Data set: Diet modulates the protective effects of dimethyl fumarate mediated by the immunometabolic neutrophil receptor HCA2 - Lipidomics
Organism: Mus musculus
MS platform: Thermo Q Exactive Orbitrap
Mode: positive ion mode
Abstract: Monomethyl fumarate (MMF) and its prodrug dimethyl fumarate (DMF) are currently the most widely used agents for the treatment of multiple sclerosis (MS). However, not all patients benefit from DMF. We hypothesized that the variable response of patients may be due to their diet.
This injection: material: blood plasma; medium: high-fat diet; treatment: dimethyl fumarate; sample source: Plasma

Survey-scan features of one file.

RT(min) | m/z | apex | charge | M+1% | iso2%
22.16 | 876.849 | 1.5e6 | - | - | -
22.16 | 973.857 | 1.1e6 | 1 | 70 | -
22.16 | 643.603 | 9.2e5 | - | - | -
22.16 | 979.866 | 9.0e5 | 1 | 65 | -
22.16 | 606.555 | 8.1e5 | - | - | -
22.16 | 999.872 | 6.1e5 | - | - | -
22.16 | 970.864 | 4.8e5 | - | - | -
22.16 | 823.516 | 2.7e5 | - | - | -
22.21 | 621.619 | 9.7e6 | 1 | 44 | 9
22.21 | 872.814 | 3.9e6 | - | - | -
22.21 | 868.863 | 1.5e6 | - | - | -
22.21 | 701.622 | 1.0e6 | 1 | 49 | -
22.21 | 874.859 | 9.6e5 | - | - | -
22.21 | 1040.960 | 9.6e5 | 1 | 85 | -
22.21 | 848.845 | 9.3e5 | - | - | -
22.21 | 944.849 | 6.2e5 | 1 | 78 | -
22.21 | 1550.440 | 5.4e5 | - | - | -
22.21 | 1576.456 | 4.5e5 | - | - | -
22.21 | 853.801 | 4.4e5 | - | - | -
22.21 | 552.507 | 3.7e5 | - | - | -
22.21 | 900.876 | 3.1e5 | - | - | -
22.21 | 944.775 | 3.0e5 | - | - | -
22.21 | 949.805 | 2.8e5 | - | - | -
22.21 | 623.578 | 2.7e5 | - | - | -
22.21 | 924.803 | 2.7e5 | - | - | -
22.25 | 967.869 | 3.9e6 | 1 | 59 | -
22.25 | 993.884 | 3.6e6 | 1 | 61 | 19
22.25 | 1354.237 | 1.5e6 | 1 | 91 | 50
22.25 | 1019.900 | 1.3e6 | 1 | 58 | -
22.25 | 879.816 | 4.7e5 | 1 | 62 | -
22.25 | 1369.257 | 2.5e5 | - | - | -
22.30 | 1014.944 | 5.5e6 | 1 | 66 | -
22.30 | 936.898 | 4.3e6 | 1 | 64 | 23
22.30 | 1350.286 | 2.4e6 | 1 | 51 | 18
22.30 | 906.887 | 1.9e6 | 1 | 66 | -
22.30 | 911.842 | 1.2e6 | 1 | 55 | -
22.30 | 1066.976 | 1.1e6 | - | - | -
22.30 | 1979.817 | 1.0e6 | - | - | -
22.30 | 1974.875 | 9.9e5 | - | - | -
22.30 | 941.854 | 9.8e5 | - | - | -
22.30 | 958.919 | 7.7e5 | 1 | 67 | -
22.30 | 2006.846 | 7.4e5 | 1 | 136 | -
22.30 | 633.618 | 7.2e5 | - | - | -
22.30 | 1949.863 | 6.0e5 | - | - | -
22.30 | 1001.888 | 3.2e5 | 1 | 66 | -
22.35 | 1263.191 | 9.2e6 | 1 | 97 | 49
22.35 | 1980.835 | 7.8e6 | 1 | 139 | 99
22.35 | 1975.884 | 6.2e6 | - | - | -
22.35 | 670.651 | 4.2e6 | - | - | -
22.35 | 675.606 | 2.7e6 | 1 | 44 | -
22.35 | 932.903 | 1.3e6 | 1 | 69 | -
22.35 | 888.877 | 1.2e6 | 1 | 69 | -
22.35 | 607.603 | 1.1e6 | - | - | -
22.35 | 880.871 | 1.1e6 | 1 | 60 | -
22.35 | 1344.245 | 9.4e5 | - | - | -
22.35 | 996.934 | 8.6e5 | 1 | 73 | -
22.35 | 1348.192 | 8.1e5 | 1 | 93 | 59
22.35 | 885.827 | 7.5e5 | 1 | 71 | -
22.35 | 635.635 | 6.1e5 | - | - | -
22.35 | 937.857 | 6.0e5 | 1 | 68 | -
22.35 | 914.894 | 3.0e5 | - | - | -
22.35 | 1092.993 | 2.2e5 | - | - | -
22.39 | 946.919 | 8.5e6 | 1 | 67 | 23
22.39 | 976.928 | 1.9e6 | 1 | 57 | 21
22.39 | 673.651 | 1.8e6 | 1 | 56 | -
22.39 | 1002.944 | 1.5e6 | 1 | 69 | -
22.39 | 950.913 | 1.2e6 | 1 | 58 | -
22.39 | 862.861 | 1.1e6 | 1 | 66 | 18
22.39 | 929.890 | 8.6e5 | - | - | -
22.39 | 1028.960 | 7.3e5 | 1 | 80 | -
22.39 | 920.850 | 5.4e5 | 1 | 46 | -
22.39 | 867.817 | 4.9e5 | 1 | 64 | -
22.39 | 1054.977 | 4.6e5 | 1 | 77 | -
22.39 | 981.884 | 4.0e5 | 1 | 72 | -
22.39 | 1022.950 | 3.4e5 | - | - | -
22.39 | 1007.900 | 3.4e5 | 1 | 75 | -
22.39 | 1994.847 | 3.3e5 | - | - | -
22.39 | 893.832 | 3.1e5 | - | - | -
22.39 | 563.578 | 2.5e5 | - | - | -
22.39 | 931.898 | 1.9e5 | - | - | -
22.39 | 1033.914 | 1.9e5 | - | - | -
22.44 | 925.859 | 1.0e7 | 1 | 66 | 21
22.44 | 647.635 | 6.6e6 | 1 | 49 | -
22.44 | 951.875 | 4.4e6 | 1 | 68 | 25
22.44 | 972.935 | 3.8e6 | 1 | 71 | 25
22.44 | 977.889 | 1.9e6 | 1 | 67 | -
22.44 | 903.877 | 1.3e6 | 1 | 61 | 22
22.44 | 675.666 | 1.1e6 | 1 | 48 | -
22.44 | 1212.995 | 8.1e5 | 1 | 92 | 42
22.44 | 1080.995 | 7.4e5 | - | - | -
22.44 | 836.845 | 5.1e5 | 1 | 65 | -
22.44 | 1578.468 | 4.0e5 | - | - | -
22.44 | 955.909 | 3.2e5 | - | - | -
22.44 | 897.779 | 3.1e5 | - | - | -
22.44 | 1217.950 | 3.0e5 | 1 | 104 | -
22.44 | 841.799 | 2.8e5 | - | - | -
22.44 | 946.790 | 2.6e5 | 1 | 68 | -
22.44 | 955.867 | 2.6e5 | 1 | 70 | -
22.44 | 633.584 | 2.0e5 | - | - | -
22.48 | 621.620 | 9.4e6 | 1 | 44 | 10
